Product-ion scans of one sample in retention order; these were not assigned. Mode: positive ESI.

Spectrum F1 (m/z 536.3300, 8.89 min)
#M/Z	RA [%]
147.116	8
177.013	10
253.043	94
254.048	20
271.061	7
282.278	42
283.279	11
309.105	100
310.110	27
327.121	8
365.166	96
366.169	15
421.227	13
499.286	8

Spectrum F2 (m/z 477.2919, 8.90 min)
#M/Z	RA [%]
132.094	7
184.893	5
190.163	5
195.017	5
253.043	100
254.043	34
255.128	5
291.119	8
309.052	6
309.071	7
309.102	39
327.113	7
365.167	18
366.172	5

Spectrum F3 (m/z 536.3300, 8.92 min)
#M/Z	RA [%]
253.043	85
271.053	9
281.295	6
282.277	46
283.289	11
299.307	11
309.104	84
310.105	16
328.124	6
365.168	100
366.172	19
383.191	8
421.230	13
499.263	8

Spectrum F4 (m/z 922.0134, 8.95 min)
#M/Z	RA [%]
150.139	6
158.945	5
165.091	6
237.032	5
249.131	6
253.109	6
284.816	7
295.122	6
309.143	6
384.881	11
475.141	6
565.953	6
677.965	6
922.017	100

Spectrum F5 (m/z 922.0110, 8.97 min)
#M/Z	RA [%]
124.088	6
179.108	6
191.071	6
195.111	6
284.812	13
298.900	6
315.172	6
328.692	6
367.223	7
404.335	6
416.172	7
497.027	6
585.109	7
922.010	100

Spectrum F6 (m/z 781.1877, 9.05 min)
#M/Z	RA [%]
223.066	16
285.010	9
286.010	10
299.061	16
300.062	19
301.062	9
355.072	21
356.072	26
357.069	21
359.023	16
360.029	14
361.021	8
431.086	13
781.184	100

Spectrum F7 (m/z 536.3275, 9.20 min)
#M/Z	RA [%]
131.090	9
148.120	11
203.062	9
253.044	22
281.298	15
282.279	100
283.281	30
309.105	57
336.810	18
354.820	10
365.169	17
408.779	8
426.785	8
453.794	10

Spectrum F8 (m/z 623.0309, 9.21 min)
#M/Z	RA [%]
289.942	8
331.956	14
351.958	12
393.972	23
413.978	19
415.972	20
455.987	30
457.982	8
475.995	28
477.990	43
540.006	100
541.008	10
558.015	34
623.033	97

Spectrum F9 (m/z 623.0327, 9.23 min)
#M/Z	RA [%]
125.993	7
289.940	8
331.952	12
351.960	10
393.967	25
413.975	19
415.973	15
455.988	20
475.993	21
477.988	42
540.006	100
541.007	13
558.019	40
623.031	97

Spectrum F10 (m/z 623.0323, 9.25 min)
#M/Z	RA [%]
289.943	8
331.955	13
351.961	10
373.964	7
393.971	16
413.978	15
415.972	16
455.987	22
475.994	23
477.989	44
540.007	100
541.009	14
558.017	34
623.032	84

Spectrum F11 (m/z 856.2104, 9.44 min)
#M/Z	RA [%]
167.054	10
285.008	10
299.061	12
301.059	16
355.069	28
356.069	26
357.068	25
358.066	20
359.028	13
360.026	16
361.023	17
373.095	10
431.082	9
856.208	100

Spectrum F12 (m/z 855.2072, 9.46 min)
#M/Z	RA [%]
167.058	22
285.019	18
299.065	34
300.061	16
302.055	14
343.015	14
355.070	32
356.070	33
357.066	47
358.074	16
359.026	17
361.031	14
373.094	20
855.206	100

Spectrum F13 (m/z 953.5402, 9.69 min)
#M/Z	RA [%]
107.050	12
163.112	29
415.175	29
471.229	13
563.150	8
563.228	100
564.230	37
565.238	14
619.290	75
620.301	14
675.346	49
676.362	23
731.415	40
732.423	11

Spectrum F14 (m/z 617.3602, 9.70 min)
#M/Z	RA [%]
219.174	100
220.174	19
259.170	19
266.920	9
293.116	11
336.095	9
336.120	11
339.122	11
393.961	13
455.999	12
539.996	21
540.021	18
558.016	17
615.588	43

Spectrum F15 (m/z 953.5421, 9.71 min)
#M/Z	RA [%]
107.052	8
149.063	18
163.112	24
164.118	8
415.175	19
527.290	8
563.230	100
564.229	27
619.293	54
620.290	23
675.358	32
676.359	27
731.416	27
732.422	16

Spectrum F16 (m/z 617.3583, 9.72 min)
#M/Z	RA [%]
123.082	17
125.993	13
163.115	14
203.107	13
203.150	21
219.075	12
219.175	100
220.185	16
259.171	23
335.087	15
336.123	42
393.971	13
540.002	34
615.577	98

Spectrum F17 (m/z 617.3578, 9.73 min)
#M/Z	RA [%]
213.087	5
219.174	16
259.172	8
260.187	5
263.033	5
309.136	5
321.167	5
333.065	8
393.980	6
521.219	10
523.221	8
540.011	13
615.450	6
615.579	100

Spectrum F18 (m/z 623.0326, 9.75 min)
#M/Z	RA [%]
289.944	7
331.952	7
351.961	9
393.971	21
413.978	19
415.974	17
455.988	16
475.992	26
477.989	34
540.006	100
541.006	13
558.020	29
559.020	7
623.031	77

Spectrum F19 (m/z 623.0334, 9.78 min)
#M/Z	RA [%]
289.945	13
331.958	14
351.964	10
393.970	25
413.976	19
415.972	16
455.987	23
457.983	11
475.993	29
477.988	52
540.006	98
541.004	15
558.015	46
623.034	100

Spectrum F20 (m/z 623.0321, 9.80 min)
#M/Z	RA [%]
287.947	9
289.946	9
331.956	18
351.959	9
393.971	29
413.974	17
415.972	17
455.988	24
475.993	29
477.991	55
540.008	100
541.014	12
558.016	37
623.031	92

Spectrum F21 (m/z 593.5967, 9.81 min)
#M/Z	RA [%]
181.085	6
183.073	6
193.080	8
282.272	8
305.137	11
309.327	20
310.310	100
311.316	33
327.305	5
327.341	14
328.338	15
337.038	6
338.352	5
420.157	5

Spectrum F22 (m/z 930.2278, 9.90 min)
#M/Z	RA [%]
225.048	13
226.052	17
285.013	18
299.064	26
300.062	20
301.058	35
355.068	51
356.067	33
357.067	56
358.066	20
359.026	23
361.033	23
371.096	14
930.227	100

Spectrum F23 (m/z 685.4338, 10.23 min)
#M/Z	RA [%]
685.434	100

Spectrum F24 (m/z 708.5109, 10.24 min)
#M/Z	RA [%]
439.201	19
440.204	8
495.266	100
496.266	26
497.272	4
551.328	88
552.330	33
553.337	6
607.391	77
608.393	31
609.399	6
663.452	35
664.461	13

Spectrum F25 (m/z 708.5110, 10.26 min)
#M/Z	RA [%]
439.203	18
440.205	6
495.265	95
496.269	26
497.274	6
551.328	100
552.333	35
553.333	8
607.390	73
608.393	33
609.400	7
663.453	45
664.456	21
665.460	5

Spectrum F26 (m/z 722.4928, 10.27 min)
#M/Z	RA [%]
439.204	7
495.265	36
496.269	12
551.328	36
552.331	13
607.391	27
608.394	11
663.453	14
664.456	5
685.434	100
686.437	6

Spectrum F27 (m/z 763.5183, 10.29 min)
#M/Z	RA [%]
97.080	8
98.074	14
100.109	4
101.073	100
102.075	8
102.101	4
102.129	11
495.261	7
551.323	4
552.189	4
587.556	4
664.316	6
665.323	6
679.321	4

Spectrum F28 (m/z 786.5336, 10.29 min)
#M/Z	RA [%]
123.092	6
124.088	100
125.084	21
181.082	4
495.269	8
496.277	6
551.327	16
552.331	6
607.386	10
663.455	4

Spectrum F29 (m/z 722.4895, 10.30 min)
#M/Z	RA [%]
439.201	8
495.263	35
496.268	14
551.327	25
552.331	9
607.391	19
608.393	7
663.451	10
664.451	4
685.434	100
686.435	6

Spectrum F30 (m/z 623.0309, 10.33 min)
#M/Z	RA [%]
309.952	13
331.949	28
351.958	29
352.950	13
373.964	11
393.970	32
413.970	18
415.967	12
455.984	24
475.991	19
477.989	44
540.006	83
558.009	29
623.032	100

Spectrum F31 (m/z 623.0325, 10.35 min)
#M/Z	RA [%]
329.952	14
331.955	25
333.955	13
351.962	13
393.970	25
413.973	23
415.970	17
455.983	16
457.986	10
475.991	17
477.991	53
540.003	100
558.016	37
623.028	65

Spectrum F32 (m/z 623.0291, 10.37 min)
#M/Z	RA [%]
184.881	8
331.955	16
333.950	8
351.965	9
393.968	43
413.975	16
415.965	21
455.982	27
475.988	23
477.990	38
540.006	99
541.007	8
558.015	28
623.031	100

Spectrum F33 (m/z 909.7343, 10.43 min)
#M/Z	RA [%]
124.085	18
138.057	7
169.120	6
235.094	7
237.106	7
247.162	7
271.074	6
291.120	7
339.174	6
381.281	7
390.885	8
559.497	19
671.595	7
909.734	100

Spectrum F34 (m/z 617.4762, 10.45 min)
#M/Z	RA [%]
197.079	3
279.112	6
319.118	3
337.091	3
477.980	4
559.518	100
560.516	33
561.526	6
614.562	3
615.425	3
615.577	8

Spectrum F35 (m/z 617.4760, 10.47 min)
#M/Z	RA [%]
175.032	3
224.098	4
235.051	4
281.103	3
477.987	5
540.005	3
547.048	3
559.457	11
559.515	100
560.296	3
560.518	33
561.520	8
615.571	13

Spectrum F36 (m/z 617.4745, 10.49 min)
#M/Z	RA [%]
124.039	8
147.007	6
164.128	6
175.037	6
197.082	8
242.979	6
284.026	6
373.240	6
477.987	7
485.056	6
559.515	100
560.518	20
561.521	7
615.572	20

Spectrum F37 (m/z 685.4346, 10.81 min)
#M/Z	RA [%]
119.090	4
137.056	4
147.023	4
164.055	4
175.089	3
177.123	3
215.028	3
220.946	3
237.104	5
295.115	5
338.074	3
403.165	4
437.204	5
685.438	100

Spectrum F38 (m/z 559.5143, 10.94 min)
#M/Z	RA [%]
158.957	5
184.891	4
197.071	4
198.998	5
199.069	5
209.080	8
223.088	6
237.106	4
315.152	5
335.081	4
343.232	5
515.430	6
557.440	4
559.517	100

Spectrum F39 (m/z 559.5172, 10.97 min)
#M/Z	RA [%]
148.973	4
158.966	10
175.028	5
189.047	4
217.047	4
219.099	5
223.013	5
295.148	6
349.201	4
378.945	5
405.201	5
489.327	5
499.192	4
559.519	100

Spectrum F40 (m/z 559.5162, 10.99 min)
#M/Z	RA [%]
132.991	5
153.057	5
158.962	11
179.071	4
180.972	5
230.116	5
293.092	5
303.945	5
317.058	6
342.131	4
363.103	4
472.425	4
489.014	4
559.519	100

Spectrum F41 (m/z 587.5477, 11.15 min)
#M/Z	RA [%]
123.036	8
132.992	8
174.026	7
177.054	8
210.085	7
212.979	8
264.962	6
303.159	6
319.123	7
334.162	8
337.097	11
372.219	6
585.431	8
587.547	100

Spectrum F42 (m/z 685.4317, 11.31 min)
#M/Z	RA [%]
123.044	7
132.988	12
143.107	5
162.051	5
176.066	8
193.125	5
203.033	5
217.042	5
236.129	6
279.118	10
303.074	5
311.135	8
518.312	5
685.439	100

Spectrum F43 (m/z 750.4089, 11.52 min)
#M/Z	RA [%]
709.381	100
710.381	42
711.379	48
712.382	15

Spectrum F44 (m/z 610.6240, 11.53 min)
#M/Z	RA [%]
175.035	8
281.296	30
282.280	100
283.282	21
284.295	7
299.302	31
300.310	8
309.329	17
310.311	91
311.316	18
327.278	8
327.334	38
329.341	6
565.562	9

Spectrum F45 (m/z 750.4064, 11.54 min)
#M/Z	RA [%]
709.379	100
710.383	48
711.379	55
712.380	17

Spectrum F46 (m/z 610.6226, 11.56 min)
#M/Z	RA [%]
191.057	7
267.124	11
281.294	30
282.277	100
283.286	22
299.302	38
300.310	20
309.326	10
310.254	6
310.306	90
311.310	23
327.335	34
565.561	12
566.575	13

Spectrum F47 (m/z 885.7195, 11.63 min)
#M/Z	RA [%]
197.081	10
211.091	15
226.952	18
251.129	7
299.047	7
335.220	29
339.006	8
340.149	7
437.211	7
483.766	8
587.532	8
629.455	8
629.479	11
885.721	100

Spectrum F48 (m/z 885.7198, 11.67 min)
#M/Z	RA [%]
162.996	5
173.061	5
223.105	10
292.219	5
325.112	5
334.127	5
335.224	23
336.219	7
337.224	5
509.238	5
629.473	12
630.467	6
637.051	5
885.719	100

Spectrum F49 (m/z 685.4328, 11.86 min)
#M/Z	RA [%]
123.041	10
175.028	6
176.064	9
179.108	8
223.093	13
226.952	7
227.065	6
300.122	8
302.067	6
338.155	6
394.138	6
410.969	6
594.252	8
685.430	100

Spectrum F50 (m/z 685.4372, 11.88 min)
#M/Z	RA [%]
181.084	7
203.027	6
226.947	13
237.107	9
251.009	6
253.110	5
263.086	6
271.091	6
294.254	6
309.141	7
417.218	7
434.915	6
465.250	7
685.437	100

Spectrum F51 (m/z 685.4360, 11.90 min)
#M/Z	RA [%]
128.086	9
133.061	6
161.096	7
195.102	6
213.009	6
217.079	10
251.088	6
285.088	6
297.132	6
469.219	7
563.493	6
615.427	7
619.318	7
685.436	100

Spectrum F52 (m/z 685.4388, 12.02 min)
#M/Z	RA [%]
123.022	6
132.986	10
163.077	6
226.947	7
261.075	6
275.164	6
287.169	7
289.192	7
329.140	8
345.153	8
438.182	10
619.530	32
670.636	6
685.434	100

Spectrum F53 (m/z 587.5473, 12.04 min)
#M/Z	RA [%]
107.086	5
123.042	5
158.962	6
184.891	5
211.098	5
269.109	5
285.130	5
304.006	5
315.129	5
322.160	5
333.205	5
344.181	5
442.155	5
587.544	100

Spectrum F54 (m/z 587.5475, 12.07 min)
#M/Z	RA [%]
245.074	5
249.009	7
259.122	5
279.119	5
283.048	5
287.085	5
296.160	5
305.070	5
324.894	5
359.139	7
365.194	11
452.007	5
585.093	5
587.554	100

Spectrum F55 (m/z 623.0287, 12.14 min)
#M/Z	RA [%]
284.812	8
351.962	13
391.974	10
393.974	19
413.981	25
415.976	11
455.985	26
457.977	14
475.996	29
476.994	9
477.986	43
540.006	100
558.012	39
623.031	91

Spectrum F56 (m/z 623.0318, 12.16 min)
#M/Z	RA [%]
331.955	14
351.962	12
393.967	27
413.975	16
415.976	22
455.991	22
457.986	9
475.987	16
477.989	40
540.004	95
541.014	12
558.017	27
559.019	8
623.032	100

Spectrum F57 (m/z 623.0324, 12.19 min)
#M/Z	RA [%]
216.924	18
226.952	12
289.943	12
331.952	13
393.972	28
413.976	12
415.972	16
455.988	18
475.992	18
477.986	41
540.005	95
541.014	12
558.012	27
623.032	100

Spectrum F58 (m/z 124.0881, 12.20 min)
#M/Z	RA [%]
95.063	4
106.068	11
107.061	5
110.084	4
120.083	5
121.970	4
122.078	4
122.101	13
124.090	100

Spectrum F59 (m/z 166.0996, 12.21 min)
#M/Z	RA [%]
106.061	10
107.062	20
108.067	11
120.081	12
123.074	6
123.093	13
124.088	100
125.082	25
126.072	14
132.063	13
139.122	7
148.087	36
149.092	9
164.119	13

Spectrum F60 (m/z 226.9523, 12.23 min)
#M/Z	RA [%]
98.066	12
100.108	6
107.063	8
111.122	6
114.121	8
125.075	6
133.961	9
148.086	8
181.174	6
184.125	7
184.208	100
185.210	9
189.108	14
211.146	6

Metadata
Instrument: maXis
Run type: blank
Title: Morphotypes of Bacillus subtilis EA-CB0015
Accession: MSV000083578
